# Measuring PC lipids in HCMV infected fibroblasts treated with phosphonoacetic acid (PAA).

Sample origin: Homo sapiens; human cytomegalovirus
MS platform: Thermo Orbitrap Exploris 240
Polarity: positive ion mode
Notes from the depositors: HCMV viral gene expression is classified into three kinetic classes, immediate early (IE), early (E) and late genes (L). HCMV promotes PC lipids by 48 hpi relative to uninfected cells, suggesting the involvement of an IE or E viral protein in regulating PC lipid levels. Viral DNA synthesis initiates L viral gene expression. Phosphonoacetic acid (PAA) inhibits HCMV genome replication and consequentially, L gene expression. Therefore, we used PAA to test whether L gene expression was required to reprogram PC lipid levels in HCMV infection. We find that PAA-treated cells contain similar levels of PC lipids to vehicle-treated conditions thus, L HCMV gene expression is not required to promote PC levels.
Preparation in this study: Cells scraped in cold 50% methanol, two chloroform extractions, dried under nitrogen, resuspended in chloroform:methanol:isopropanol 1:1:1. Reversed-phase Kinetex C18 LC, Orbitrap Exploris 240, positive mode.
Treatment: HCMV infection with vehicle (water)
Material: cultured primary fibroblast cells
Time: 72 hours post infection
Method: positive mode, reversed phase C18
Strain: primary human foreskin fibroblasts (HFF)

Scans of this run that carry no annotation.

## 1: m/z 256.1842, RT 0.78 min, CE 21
194.0093 Th, 15 / 256.1842 Th, 100

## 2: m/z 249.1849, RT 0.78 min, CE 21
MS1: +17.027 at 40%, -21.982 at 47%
51.7402 Th, 22 / 59.1137 Th, 24 / 75.0722 Th, 24 / 92.3007 Th, 23 / 247.3317 Th, 26 / 249.1846 Th, 100

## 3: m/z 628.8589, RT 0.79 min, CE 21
69.9707 Th, 78 / 118.9072 Th, 89 / 214.7685 Th, 82 / 238.2466 Th, 79 / 342.9920 Th, 91 / 378.3592 Th, 76 / 423.0201 Th, 85 / 481.3289 Th, 82 / 492.8866 Th, 100 / 567.2551 Th, 92

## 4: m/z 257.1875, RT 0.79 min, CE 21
77.0116 Th, 11 / 101.1347 Th, 11 / 104.8891 Th, 10 / 106.8993 Th, 10 / 113.8395 Th, 12 / 203.0857 Th, 97 / 210.8861 Th, 11 / 257.1878 Th, 100

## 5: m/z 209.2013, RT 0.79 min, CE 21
110.9134 Th, 2 / 185.0467 Th, 2 / 203.0849 Th, 18 / 209.2011 Th, 100

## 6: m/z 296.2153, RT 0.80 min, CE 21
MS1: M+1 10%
90.9767 Th, 15 / 110.8600 Th, 6 / 111.0104 Th, 7 / 125.1074 Th, 22 / 137.8683 Th, 9 / 171.0746 Th, 8 / 207.1857 Th, 41 / 296.2151 Th, 100

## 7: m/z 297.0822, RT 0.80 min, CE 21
85.9337 Th, 81 / 120.9593 Th, 81 / 133.0115 Th, 80 / 208.1891 Th, 87 / 261.2908 Th, 83 / 281.0527 Th, 100

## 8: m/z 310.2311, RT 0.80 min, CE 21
57.0115 Th, 18 / 121.1285 Th, 15 / 125.1071 Th, 21 / 207.1857 Th, 54 / 256.2617 Th, 17 / 310.2312 Th, 100

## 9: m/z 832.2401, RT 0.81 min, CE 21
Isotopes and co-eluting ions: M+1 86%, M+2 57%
203.0854 Th, 37 / 221.0845 Th, 9 / 281.0500 Th, 11 / 285.0114 Th, 7 / 299.0618 Th, 22 / 355.0699 Th, 61 / 359.0286 Th, 12 / 415.0359 Th, 7 / 429.0871 Th, 9 / 832.2411 Th, 100

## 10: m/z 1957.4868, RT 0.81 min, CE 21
278.9312 Th, 87 / 299.1407 Th, 88 / 342.8707 Th, 85 / 426.4967 Th, 100 / 776.1646 Th, 86 / 923.2458 Th, 88 / 974.6617 Th, 88 / 1321.0192 Th, 91 / 1432.3481 Th, 84 / 1622.5145 Th, 91

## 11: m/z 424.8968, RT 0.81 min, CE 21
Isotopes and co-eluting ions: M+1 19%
54.0706 Th, 19 / 57.0531 Th, 20 / 59.9261 Th, 19 / 103.9279 Th, 20 / 126.1519 Th, 20 / 157.1646 Th, 19 / 158.9640 Th, 100 / 390.7069 Th, 22 / 408.2943 Th, 21 / 424.8976 Th, 59

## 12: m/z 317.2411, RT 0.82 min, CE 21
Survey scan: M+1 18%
51.9159 Th, 19 / 66.8854 Th, 21 / 102.1278 Th, 70 / 202.0653 Th, 30 / 203.0858 Th, 100 / 203.2500 Th, 23

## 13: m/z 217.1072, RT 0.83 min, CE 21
108.9563 Th, 6 / 124.9785 Th, 7 / 134.8190 Th, 6 / 155.0707 Th, 20 / 173.0809 Th, 18 / 199.1889 Th, 9 / 208.0356 Th, 7 / 217.1059 Th, 100

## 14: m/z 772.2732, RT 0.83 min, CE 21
83.9178 Th, 19 / 120.9398 Th, 20 / 203.0863 Th, 100 / 250.2603 Th, 20 / 325.7797 Th, 18 / 467.0778 Th, 22 / 652.7867 Th, 21

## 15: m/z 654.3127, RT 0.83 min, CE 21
93.9559 Th, 100 / 119.9727 Th, 100 / 144.0197 Th, 88 / 162.1950 Th, 88 / 189.8804 Th, 94 / 209.1813 Th, 87 / 278.8262 Th, 85

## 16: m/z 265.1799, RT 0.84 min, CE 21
62.9510 Th, 24 / 106.1295 Th, 25 / 225.2401 Th, 22 / 265.1790 Th, 100

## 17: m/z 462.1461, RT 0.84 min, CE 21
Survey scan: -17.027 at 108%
70.0916 Th, 21 / 71.9361 Th, 17 / 98.8960 Th, 18 / 99.0393 Th, 19 / 203.0861 Th, 100

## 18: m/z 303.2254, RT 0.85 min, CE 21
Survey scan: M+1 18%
86.9021 Th, 28 / 102.1278 Th, 100 / 192.8828 Th, 31 / 202.0898 Th, 55 / 240.8142 Th, 35 / 275.1316 Th, 30 / 297.2359 Th, 28

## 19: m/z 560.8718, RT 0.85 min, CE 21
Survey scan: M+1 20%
158.1251 Th, 16 / 158.9639 Th, 26 / 198.7984 Th, 16 / 203.0852 Th, 100 / 216.1301 Th, 15 / 276.1795 Th, 18 / 278.0676 Th, 16 / 339.9213 Th, 15 / 361.1302 Th, 17

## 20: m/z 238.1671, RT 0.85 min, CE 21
55.9783 Th, 6 / 131.0856 Th, 12 / 132.0889 Th, 20 / 163.0350 Th, 6 / 197.9102 Th, 6 / 223.1435 Th, 8 / 227.2627 Th, 6 / 238.1670 Th, 100

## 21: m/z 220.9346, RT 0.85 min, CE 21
51.9964 Th, 19 / 79.9891 Th, 19 / 90.9768 Th, 100 / 100.0490 Th, 22 / 123.9917 Th, 17 / 165.0535 Th, 20 / 188.0596 Th, 19

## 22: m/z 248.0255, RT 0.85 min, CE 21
87.0853 Th, 13 / 119.9772 Th, 12 / 174.9720 Th, 15 / 193.9408 Th, 12 / 203.0858 Th, 54 / 206.0352 Th, 12 / 241.1001 Th, 10 / 248.0254 Th, 100

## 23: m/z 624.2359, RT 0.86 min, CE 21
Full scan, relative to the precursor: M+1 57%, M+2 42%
71.9462 Th, 31 / 84.9962 Th, 31 / 97.9124 Th, 30 / 207.7844 Th, 28 / 239.0951 Th, 44 / 295.1028 Th, 42 / 369.1210 Th, 41 / 511.2304 Th, 30 / 522.4282 Th, 31 / 624.2350 Th, 100

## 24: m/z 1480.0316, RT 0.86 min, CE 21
290.0895 Th, 93 / 309.9789 Th, 81 / 676.8008 Th, 72 / 729.2244 Th, 88 / 1013.1447 Th, 83 / 1211.8279 Th, 96 / 1377.8784 Th, 100

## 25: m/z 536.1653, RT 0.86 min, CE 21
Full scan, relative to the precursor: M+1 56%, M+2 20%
110.0995 Th, 12 / 198.0873 Th, 12 / 203.0849 Th, 100 / 278.0263 Th, 11 / 299.0622 Th, 33 / 536.1650 Th, 41

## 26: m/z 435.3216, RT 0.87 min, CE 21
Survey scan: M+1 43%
57.0168 Th, 100 / 85.1048 Th, 76 / 103.0238 Th, 78 / 225.9519 Th, 78 / 285.0163 Th, 84

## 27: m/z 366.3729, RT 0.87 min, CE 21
94.0287 Th, 14 / 182.8272 Th, 15 / 203.0858 Th, 100 / 227.8892 Th, 13 / 239.9618 Th, 14 / 291.7346 Th, 17 / 366.3727 Th, 62

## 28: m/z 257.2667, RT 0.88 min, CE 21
54.9615 Th, 8 / 123.8928 Th, 7 / 152.1674 Th, 8 / 157.9137 Th, 7 / 162.9042 Th, 8 / 163.8204 Th, 8 / 203.0853 Th, 48 / 257.2668 Th, 100

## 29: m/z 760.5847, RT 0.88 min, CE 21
149.0447 Th, 27 / 184.0734 Th, 30 / 203.0850 Th, 100 / 239.0950 Th, 27 / 281.0506 Th, 31 / 299.0617 Th, 34 / 300.0648 Th, 37 / 301.0605 Th, 38 / 357.0692 Th, 31 / 417.0349 Th, 27

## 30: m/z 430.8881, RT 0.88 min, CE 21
98.9841 Th, 45 / 112.1523 Th, 25 / 158.9641 Th, 100 / 201.0353 Th, 24 / 291.8731 Th, 28 / 323.3681 Th, 22 / 331.0966 Th, 25

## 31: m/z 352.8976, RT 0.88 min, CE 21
78.5986 Th, 54 / 80.9477 Th, 100 / 81.5175 Th, 58 / 87.6143 Th, 54 / 92.2946 Th, 60 / 123.0732 Th, 52 / 123.1069 Th, 62 / 134.7833 Th, 54 / 164.4957 Th, 54 / 214.5890 Th, 55

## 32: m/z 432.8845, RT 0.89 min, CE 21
59.9533 Th, 14 / 68.9324 Th, 13 / 81.0682 Th, 14 / 97.0011 Th, 15 / 203.0858 Th, 100 / 210.9500 Th, 13 / 235.1469 Th, 14

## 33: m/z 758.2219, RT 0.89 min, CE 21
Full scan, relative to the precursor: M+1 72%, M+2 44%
203.0849 Th, 15 / 281.0513 Th, 19 / 299.0620 Th, 26 / 341.0180 Th, 7 / 355.0707 Th, 13 / 359.0279 Th, 13 / 415.0365 Th, 14 / 429.0884 Th, 13 / 503.1070 Th, 10 / 758.2217 Th, 100

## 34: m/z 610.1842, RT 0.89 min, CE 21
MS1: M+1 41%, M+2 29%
101.0869 Th, 6 / 141.9749 Th, 6 / 165.0543 Th, 8 / 203.0854 Th, 41 / 239.0958 Th, 10 / 281.0525 Th, 10 / 299.0634 Th, 11 / 355.0703 Th, 60 / 610.1842 Th, 100

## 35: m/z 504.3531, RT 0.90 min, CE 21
80.0400 Th, 79 / 213.1430 Th, 84 / 313.0385 Th, 100 / 365.2672 Th, 84

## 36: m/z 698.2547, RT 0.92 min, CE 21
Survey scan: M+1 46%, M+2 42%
203.0852 Th, 100 / 221.0847 Th, 41 / 234.9833 Th, 16 / 239.0952 Th, 33 / 250.9245 Th, 15 / 295.1030 Th, 48 / 369.1207 Th, 24 / 384.8566 Th, 15 / 679.9308 Th, 16 / 698.2544 Th, 69

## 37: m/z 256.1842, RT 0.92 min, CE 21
69.8999 Th, 1 / 75.0989 Th, 1 / 77.0449 Th, 2 / 136.0900 Th, 2 / 138.1597 Th, 1 / 194.0090 Th, 11 / 202.0897 Th, 2 / 256.1842 Th, 100

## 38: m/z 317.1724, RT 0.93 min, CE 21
56.0592 Th, 36 / 74.8743 Th, 40 / 100.0551 Th, 35 / 102.1277 Th, 100 / 137.1770 Th, 38 / 167.1029 Th, 39 / 184.9082 Th, 40 / 299.1609 Th, 43 / 317.1723 Th, 60

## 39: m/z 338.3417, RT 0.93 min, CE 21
120.1104 Th, 12 / 122.9309 Th, 12 / 160.8404 Th, 13 / 203.0851 Th, 65 / 338.3416 Th, 100

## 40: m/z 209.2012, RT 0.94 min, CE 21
47.9682 Th, 2 / 149.0232 Th, 4 / 181.1211 Th, 2 / 209.2012 Th, 100

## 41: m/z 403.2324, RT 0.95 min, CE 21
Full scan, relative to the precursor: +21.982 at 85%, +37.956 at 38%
58.9555 Th, 20 / 78.0422 Th, 19 / 124.9937 Th, 18 / 202.0778 Th, 100 / 203.0849 Th, 23 / 238.8948 Th, 17 / 259.9789 Th, 20 / 389.0931 Th, 22

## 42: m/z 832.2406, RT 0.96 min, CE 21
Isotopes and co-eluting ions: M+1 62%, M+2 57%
202.0780 Th, 27 / 221.0849 Th, 11 / 225.0424 Th, 6 / 239.0952 Th, 12 / 281.0515 Th, 9 / 299.0616 Th, 21 / 355.0697 Th, 52 / 359.0290 Th, 9 / 415.0366 Th, 8 / 832.2405 Th, 100

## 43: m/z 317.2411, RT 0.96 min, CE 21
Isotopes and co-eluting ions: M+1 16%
77.1094 Th, 21 / 102.1276 Th, 100 / 107.9903 Th, 24 / 202.0779 Th, 90 / 203.0851 Th, 29 / 299.1617 Th, 35

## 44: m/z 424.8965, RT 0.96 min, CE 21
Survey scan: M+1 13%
52.9793 Th, 12 / 102.9696 Th, 12 / 118.0721 Th, 17 / 158.9642 Th, 52 / 202.0776 Th, 100 / 238.8048 Th, 16 / 288.9213 Th, 24 / 365.1899 Th, 13 / 424.8963 Th, 28

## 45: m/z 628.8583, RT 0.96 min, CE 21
202.0774 Th, 100 / 233.7994 Th, 21 / 284.2940 Th, 26 / 342.3202 Th, 24

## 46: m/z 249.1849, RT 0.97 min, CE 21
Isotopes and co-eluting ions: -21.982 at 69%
84.0181 Th, 18 / 85.1217 Th, 15 / 85.8630 Th, 17 / 122.0605 Th, 14 / 181.7784 Th, 15 / 202.0775 Th, 86 / 207.1921 Th, 14 / 230.9045 Th, 17 / 249.1844 Th, 100

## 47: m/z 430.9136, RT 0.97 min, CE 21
98.9840 Th, 24 / 134.8681 Th, 16 / 158.9640 Th, 51 / 163.8994 Th, 14 / 202.0779 Th, 100 / 241.9246 Th, 14 / 361.0264 Th, 18

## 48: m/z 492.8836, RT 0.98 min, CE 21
86.8722 Th, 9 / 102.1277 Th, 100 / 158.9640 Th, 21 / 160.9272 Th, 8 / 202.0778 Th, 65 / 203.0833 Th, 10 / 211.0551 Th, 8 / 232.2325 Th, 10 / 262.8090 Th, 9 / 492.8844 Th, 15

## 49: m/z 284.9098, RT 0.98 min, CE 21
80.9479 Th, 33 / 116.9661 Th, 17 / 202.0779 Th, 100 / 203.0812 Th, 15 / 224.9946 Th, 15 / 253.1386 Th, 15

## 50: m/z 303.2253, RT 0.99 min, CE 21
51.0439 Th, 36 / 80.0842 Th, 35 / 102.1278 Th, 100 / 237.1324 Th, 41

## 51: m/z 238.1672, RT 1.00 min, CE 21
86.9450 Th, 6 / 131.0858 Th, 14 / 132.0890 Th, 25 / 134.9518 Th, 7 / 216.9866 Th, 7 / 238.1672 Th, 100

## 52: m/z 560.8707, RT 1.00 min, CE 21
145.0782 Th, 48 / 158.9642 Th, 100 / 180.2027 Th, 42 / 288.9224 Th, 55 / 353.0803 Th, 44 / 424.8950 Th, 69 / 495.3609 Th, 53 / 521.4738 Th, 46 / 548.0190 Th, 50 / 560.8716 Th, 51

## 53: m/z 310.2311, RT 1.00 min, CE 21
80.0995 Th, 20 / 152.8348 Th, 17 / 203.0852 Th, 98 / 207.1862 Th, 46 / 310.2311 Th, 100

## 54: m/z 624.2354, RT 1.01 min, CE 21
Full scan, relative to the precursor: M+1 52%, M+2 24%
72.8886 Th, 22 / 152.9483 Th, 22 / 199.9357 Th, 26 / 239.0949 Th, 44 / 292.2863 Th, 31 / 295.1018 Th, 48 / 552.1246 Th, 23 / 624.2355 Th, 100

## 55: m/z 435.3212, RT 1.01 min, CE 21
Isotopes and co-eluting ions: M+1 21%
73.4862 Th, 88 / 77.1238 Th, 97 / 80.3484 Th, 90 / 106.8272 Th, 100 / 210.9509 Th, 96

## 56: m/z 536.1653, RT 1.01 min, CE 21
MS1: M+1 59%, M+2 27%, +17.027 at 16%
152.9638 Th, 21 / 180.9020 Th, 22 / 258.7284 Th, 20 / 299.0621 Th, 73 / 536.1658 Th, 100

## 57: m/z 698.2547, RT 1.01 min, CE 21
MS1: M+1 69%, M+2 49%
95.9375 Th, 78 / 140.9187 Th, 92 / 158.0758 Th, 79 / 221.8354 Th, 79 / 235.8653 Th, 100

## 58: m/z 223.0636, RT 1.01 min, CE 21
149.0234 Th, 16 / 223.0637 Th, 100

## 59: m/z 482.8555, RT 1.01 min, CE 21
60.0141 Th, 84 / 74.0811 Th, 100 / 89.8868 Th, 99 / 305.1689 Th, 84 / 370.6623 Th, 89

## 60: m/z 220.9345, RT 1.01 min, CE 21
90.9768 Th, 100 / 103.8954 Th, 32 / 165.0547 Th, 51 / 190.1369 Th, 31 / 193.1236 Th, 44

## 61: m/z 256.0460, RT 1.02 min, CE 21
66.9823 Th, 9 / 79.9134 Th, 8 / 97.8754 Th, 9 / 119.0320 Th, 9 / 194.0092 Th, 55 / 202.0652 Th, 10 / 256.0459 Th, 100

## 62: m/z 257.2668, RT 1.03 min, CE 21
60.8916 Th, 7 / 95.1183 Th, 8 / 203.0850 Th, 51 / 216.7851 Th, 7 / 232.0701 Th, 7 / 257.2670 Th, 100

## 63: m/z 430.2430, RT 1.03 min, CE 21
55.9407 Th, 29 / 98.9842 Th, 37 / 119.8667 Th, 29 / 158.9640 Th, 100 / 208.9542 Th, 34 / 250.9247 Th, 34 / 295.3308 Th, 33 / 325.0954 Th, 33 / 430.2417 Th, 42

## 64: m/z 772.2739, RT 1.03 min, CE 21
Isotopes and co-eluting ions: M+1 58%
97.9140 Th, 61 / 120.0995 Th, 58 / 161.9582 Th, 61 / 239.0942 Th, 76 / 335.2744 Th, 73 / 361.2581 Th, 64 / 401.6655 Th, 63 / 428.3441 Th, 69 / 561.0240 Th, 65 / 772.2736 Th, 100

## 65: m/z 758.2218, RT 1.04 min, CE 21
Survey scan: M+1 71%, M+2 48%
149.0449 Th, 13 / 221.0844 Th, 10 / 281.0513 Th, 15 / 299.0616 Th, 33 / 355.0702 Th, 18 / 359.0270 Th, 19 / 415.0381 Th, 16 / 429.0874 Th, 17 / 503.1075 Th, 10 / 758.2214 Th, 100

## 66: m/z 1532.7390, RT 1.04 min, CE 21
167.7726 Th, 16 / 203.0853 Th, 100 / 238.2359 Th, 17 / 253.7550 Th, 15 / 302.3438 Th, 16 / 627.9580 Th, 16

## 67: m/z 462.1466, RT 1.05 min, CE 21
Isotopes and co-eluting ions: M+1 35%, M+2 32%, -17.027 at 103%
54.9801 Th, 75 / 57.0662 Th, 94 / 180.1248 Th, 87 / 262.1941 Th, 100 / 392.1158 Th, 75

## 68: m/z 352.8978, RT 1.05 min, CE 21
80.9478 Th, 100 / 202.0898 Th, 70 / 204.2305 Th, 48 / 301.1185 Th, 51

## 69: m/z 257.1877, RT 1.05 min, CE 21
61.0766 Th, 8 / 98.9508 Th, 8 / 203.9032 Th, 8 / 205.9029 Th, 8 / 208.8437 Th, 8 / 216.9257 Th, 8 / 237.0387 Th, 8 / 257.1874 Th, 100

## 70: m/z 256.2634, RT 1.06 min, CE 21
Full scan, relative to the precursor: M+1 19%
95.8991 Th, 1 / 107.9152 Th, 1 / 109.1391 Th, 2 / 194.0092 Th, 12 / 203.0854 Th, 7 / 242.1214 Th, 1 / 256.2634 Th, 100

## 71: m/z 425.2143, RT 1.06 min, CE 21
55.9227 Th, 18 / 120.0096 Th, 17 / 158.9639 Th, 97 / 425.2155 Th, 100

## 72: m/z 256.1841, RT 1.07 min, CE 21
55.9029 Th, 2 / 79.8954 Th, 2 / 194.0096 Th, 12 / 203.0854 Th, 10 / 256.1841 Th, 100

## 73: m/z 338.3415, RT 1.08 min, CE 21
84.0028 Th, 12 / 116.1315 Th, 14 / 141.9408 Th, 12 / 228.0449 Th, 12 / 229.1952 Th, 12 / 246.2679 Th, 11 / 322.3625 Th, 12 / 338.3418 Th, 100

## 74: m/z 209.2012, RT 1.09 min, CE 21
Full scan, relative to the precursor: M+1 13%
70.9998 Th, 2 / 74.9019 Th, 2 / 74.9497 Th, 2 / 108.1187 Th, 2 / 149.0228 Th, 2 / 157.0191 Th, 2 / 203.0854 Th, 11 / 209.2011 Th, 100

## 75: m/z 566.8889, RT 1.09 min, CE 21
66.5753 Th, 79 / 72.8660 Th, 93 / 80.3889 Th, 82 / 83.1209 Th, 77 / 91.6782 Th, 76 / 96.4535 Th, 77 / 123.9085 Th, 73 / 216.3103 Th, 82 / 274.4711 Th, 71 / 455.3565 Th, 100

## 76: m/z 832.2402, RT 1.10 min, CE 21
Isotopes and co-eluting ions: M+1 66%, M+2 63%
203.0853 Th, 42 / 221.0847 Th, 15 / 239.0957 Th, 12 / 281.0507 Th, 16 / 299.0620 Th, 27 / 355.0700 Th, 82 / 415.0375 Th, 19 / 429.0891 Th, 13 / 503.1075 Th, 12 / 832.2399 Th, 100

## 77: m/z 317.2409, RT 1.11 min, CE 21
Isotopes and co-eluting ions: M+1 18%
102.1278 Th, 100 / 197.0478 Th, 34 / 281.8909 Th, 41

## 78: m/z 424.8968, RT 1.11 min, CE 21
158.9639 Th, 100 / 221.1884 Th, 23 / 336.4080 Th, 23 / 424.8971 Th, 94

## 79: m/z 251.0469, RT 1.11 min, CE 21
98.9845 Th, 20 / 174.9919 Th, 14 / 200.0471 Th, 17 / 251.0470 Th, 100

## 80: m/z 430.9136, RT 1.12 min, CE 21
64.9773 Th, 21 / 98.9842 Th, 18 / 106.9021 Th, 15 / 158.9641 Th, 65 / 177.0285 Th, 17 / 203.0853 Th, 100 / 227.2217 Th, 15 / 251.1391 Th, 16 / 360.0287 Th, 17

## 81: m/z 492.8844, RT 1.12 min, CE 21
74.0929 Th, 8 / 81.9627 Th, 7 / 102.1277 Th, 100 / 158.9640 Th, 32 / 203.0851 Th, 55 / 295.2667 Th, 8 / 336.6975 Th, 7 / 492.8844 Th, 11

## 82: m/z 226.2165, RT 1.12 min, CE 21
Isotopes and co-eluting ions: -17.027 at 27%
58.0589 Th, 11 / 59.0365 Th, 12 / 90.9768 Th, 34 / 154.1594 Th, 23 / 158.9645 Th, 16 / 203.0853 Th, 58 / 226.2144 Th, 100

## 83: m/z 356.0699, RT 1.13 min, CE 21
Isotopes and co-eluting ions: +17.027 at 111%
63.0147 Th, 32 / 114.0710 Th, 31 / 158.9638 Th, 43 / 187.1064 Th, 37 / 220.8986 Th, 30 / 243.1835 Th, 29 / 264.1488 Th, 29 / 297.1983 Th, 35 / 356.0703 Th, 100

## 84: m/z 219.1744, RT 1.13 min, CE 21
68.9002 Th, 4 / 84.0149 Th, 4 / 123.0110 Th, 4 / 158.9079 Th, 5 / 203.0852 Th, 25 / 219.1742 Th, 100

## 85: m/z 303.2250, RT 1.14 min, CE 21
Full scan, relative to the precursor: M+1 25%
52.9730 Th, 31 / 102.1278 Th, 100 / 112.1443 Th, 31 / 147.0995 Th, 35 / 224.9946 Th, 37

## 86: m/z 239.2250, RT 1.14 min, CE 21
76.8746 Th, 49 / 88.0041 Th, 59 / 89.0598 Th, 87 / 102.1278 Th, 100 / 133.0648 Th, 90 / 149.1648 Th, 62

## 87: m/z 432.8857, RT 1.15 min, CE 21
96.9951 Th, 18 / 98.9842 Th, 20 / 203.0852 Th, 100 / 240.2707 Th, 18

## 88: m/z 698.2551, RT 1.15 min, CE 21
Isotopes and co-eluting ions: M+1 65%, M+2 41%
221.0846 Th, 32 / 232.9938 Th, 17 / 239.0952 Th, 36 / 276.0338 Th, 17 / 295.1044 Th, 27 / 369.1196 Th, 20 / 405.0826 Th, 19 / 443.1369 Th, 17 / 558.0654 Th, 17 / 698.2562 Th, 100

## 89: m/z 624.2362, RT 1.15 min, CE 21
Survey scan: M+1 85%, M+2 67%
202.0899 Th, 49 / 207.8797 Th, 34 / 221.0848 Th, 42 / 259.1690 Th, 33 / 295.1040 Th, 67 / 369.1221 Th, 44 / 418.4910 Th, 34 / 567.2652 Th, 34 / 605.4991 Th, 35 / 624.2335 Th, 100

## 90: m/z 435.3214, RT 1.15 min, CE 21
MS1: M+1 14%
52.6158 Th, 88 / 55.4017 Th, 85 / 135.4169 Th, 84 / 157.2950 Th, 88 / 159.2181 Th, 88 / 192.2568 Th, 100

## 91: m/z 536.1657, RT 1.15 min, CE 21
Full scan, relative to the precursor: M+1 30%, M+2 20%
77.0395 Th, 29 / 104.1265 Th, 28 / 251.0411 Th, 29 / 281.0513 Th, 50 / 299.0612 Th, 42 / 361.1120 Th, 37 / 388.9131 Th, 29 / 405.4065 Th, 32 / 530.8118 Th, 33 / 536.1654 Th, 100

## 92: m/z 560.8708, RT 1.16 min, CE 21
61.9568 Th, 17 / 104.8759 Th, 19 / 158.9640 Th, 28 / 202.0773 Th, 100 / 203.0859 Th, 18 / 288.9204 Th, 21 / 414.1739 Th, 19

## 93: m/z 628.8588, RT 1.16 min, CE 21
78.9053 Th, 16 / 97.9022 Th, 15 / 163.8392 Th, 15 / 202.0777 Th, 100 / 203.0841 Th, 17 / 232.1933 Th, 17 / 318.2838 Th, 17 / 332.2824 Th, 17 / 492.8861 Th, 25

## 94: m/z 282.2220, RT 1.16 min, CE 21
90.9767 Th, 17 / 92.9219 Th, 15 / 152.8877 Th, 17 / 156.1111 Th, 17 / 187.0090 Th, 17 / 188.8725 Th, 18 / 202.0781 Th, 100 / 252.1718 Th, 17 / 282.2231 Th, 75

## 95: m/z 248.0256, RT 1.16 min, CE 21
61.8891 Th, 12 / 80.9053 Th, 13 / 82.9080 Th, 11 / 120.1231 Th, 11 / 202.0776 Th, 74 / 210.2390 Th, 13 / 219.0342 Th, 13 / 248.0258 Th, 100

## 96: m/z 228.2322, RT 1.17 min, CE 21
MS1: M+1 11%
62.0866 Th, 4 / 114.0819 Th, 5 / 202.0781 Th, 31 / 228.2321 Th, 100

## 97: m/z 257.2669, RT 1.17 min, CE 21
82.0364 Th, 7 / 134.1503 Th, 7 / 156.8763 Th, 7 / 202.0777 Th, 44 / 203.0849 Th, 8 / 257.2662 Th, 100

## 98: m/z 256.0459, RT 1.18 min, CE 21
110.0488 Th, 7 / 138.0133 Th, 8 / 143.8838 Th, 7 / 151.0420 Th, 8 / 194.0090 Th, 55 / 202.0770 Th, 40 / 256.0457 Th, 100

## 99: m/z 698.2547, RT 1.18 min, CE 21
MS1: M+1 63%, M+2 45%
129.9557 Th, 14 / 150.0157 Th, 13 / 174.2247 Th, 14 / 202.0774 Th, 100 / 304.0252 Th, 12 / 591.2734 Th, 16 / 618.1221 Th, 15 / 628.6852 Th, 13 / 635.7222 Th, 17

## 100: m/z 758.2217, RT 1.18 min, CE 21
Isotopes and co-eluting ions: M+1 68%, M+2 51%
202.0778 Th, 16 / 221.0845 Th, 11 / 281.0513 Th, 16 / 299.0617 Th, 29 / 355.0697 Th, 11 / 359.0291 Th, 12 / 415.0358 Th, 15 / 429.0891 Th, 13 / 503.1084 Th, 11 / 758.2217 Th, 100
